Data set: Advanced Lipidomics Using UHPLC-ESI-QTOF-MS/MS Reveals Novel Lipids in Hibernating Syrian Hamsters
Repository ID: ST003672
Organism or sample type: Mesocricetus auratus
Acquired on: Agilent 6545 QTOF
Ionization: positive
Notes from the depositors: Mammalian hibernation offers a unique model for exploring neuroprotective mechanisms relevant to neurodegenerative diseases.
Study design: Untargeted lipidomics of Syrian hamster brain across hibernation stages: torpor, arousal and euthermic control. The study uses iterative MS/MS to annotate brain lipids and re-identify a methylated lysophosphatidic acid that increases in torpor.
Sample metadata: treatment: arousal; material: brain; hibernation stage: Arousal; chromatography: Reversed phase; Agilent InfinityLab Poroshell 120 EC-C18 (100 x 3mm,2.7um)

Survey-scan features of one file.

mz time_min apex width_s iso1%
438.298 3.08 1.4e4 5 20
300.289 3.18 7.9e3 5 24
464.313 3.23 3.2e4 5 26
486.295 3.23 6.3e3 5 27
412.390 3.28 3.1e4 8 25
524.371 3.28 1.2e4 5 30
428.374 3.28 1.2e4 5 29
430.389 3.28 9.9e3 8 30
354.336 3.28 6.9e3 7 27
326.305 3.37 1.8e4 6 23
384.358 3.37 8.8e3 6 -
482.324 3.37 5.5e3 5 24
353.266 3.42 6.0e3 4 -
316.321 3.45 5.5e4 5 20
524.372 3.47 1.1e5 5 26
546.353 3.47 6.6e3 5 28
104.107 3.47 5.5e3 7 -
353.267 3.55 7.3e4 5 19
482.324 3.55 5.0e4 5 22
331.284 3.55 1.7e4 4 21
727.601 3.55 1.1e4 5 42
504.306 3.55 9.1e3 5 27
683.543 3.55 8.6e3 5 38
369.240 3.55 6.5e3 5 26
526.288 3.55 5.2e3 5 26
313.274 3.55 5.0e3 5 23
550.387 3.57 1.0e4 5 31
508.339 3.65 8.2e3 5 27
444.380 3.73 1.6e5 4 22
228.196 3.73 1.5e4 4 15
408.308 3.73 9.4e3 4 24
628.195 3.75 8.6e4 5 55
669.221 3.75 3.9e4 5 56
371.101 3.75 9.4e3 5 37
223.063 3.75 6.4e3 5 -
466.329 3.90 1.4e4 4 28
444.380 3.93 1.3e5 4 25
228.196 3.93 1.0e4 4 14
408.308 3.93 5.7e3 4 -
568.191 4.12 1.1e4 4 51
363.287 4.17 5.1e3 5 -
381.297 4.20 1.0e4 5 24
382.440 4.22 1.0e4 44 35
702.214 4.32 1.0e5 5 63
743.240 4.32 5.6e4 5 60
497.395 4.32 7.4e3 5 32
381.298 4.33 9.5e4 7 21
391.284 4.33 5.6e4 5 22
359.316 4.33 3.4e4 4 24
449.337 4.33 2.8e4 6 30
149.023 4.33 1.3e4 5 10
376.342 4.33 1.2e4 4 -
739.605 4.33 1.2e4 7 42
341.305 4.33 9.3e3 4 27
397.271 4.33 8.8e3 7 23
805.539 4.33 6.3e3 5 50
371.316 4.42 1.6e4 13 26
453.452 4.65 5.3e3 5 27
642.210 4.68 2.3e4 5 50
683.237 4.68 9.5e3 5 58
368.425 4.70 2.5e4 55 -
369.429 4.77 7.7e3 50 -
817.259 4.83 8.0e4 4 71
776.233 4.83 7.9e4 4 68
338.342 4.98 1.0e5 4 20
675.676 4.98 1.5e4 4 51
396.395 4.98 5.0e3 6 29
1065.041 5.05 6.1e3 6 118
1087.024 5.05 5.2e3 5 111
716.229 5.35 1.6e4 5 67
757.255 5.35 1.2e4 5 74
891.278 5.47 5.4e4 5 81
850.251 5.47 4.7e4 5 79
657.235 5.53 1.4e4 6 28
941.475 5.53 7.7e3 7 91
429.373 5.80 1.7e4 6 -
430.382 5.80 5.4e3 6 -
599.503 6.03 1.7e4 6 40
881.514 6.03 7.2e3 6 50
859.532 6.03 6.0e3 6 53
625.519 6.15 1.3e4 7 51
907.530 6.15 6.5e3 7 49
878.569 6.16 1.0e4 6 54
885.548 6.16 6.4e3 8 45
831.274 6.21 1.0e4 5 68
790.247 6.21 9.9e3 6 78
589.461 6.23 9.8e4 6 32
531.408 6.23 2.4e4 7 33
599.503 6.23 7.6e3 7 42
553.390 6.23 5.4e3 7 33
808.512 6.26 4.8e3 14 52
965.296 6.30 2.9e4 6 93
924.269 6.30 2.3e4 6 90
804.553 6.30 5.0e3 10 49
836.523 6.31 1.8e4 6 49
834.527 6.35 8.6e3 17 53
625.519 6.36 5.4e3 7 42
854.569 6.38 1.6e4 7 55
744.597 6.38 6.5e3 7 48
726.588 6.38 5.5e3 6 41
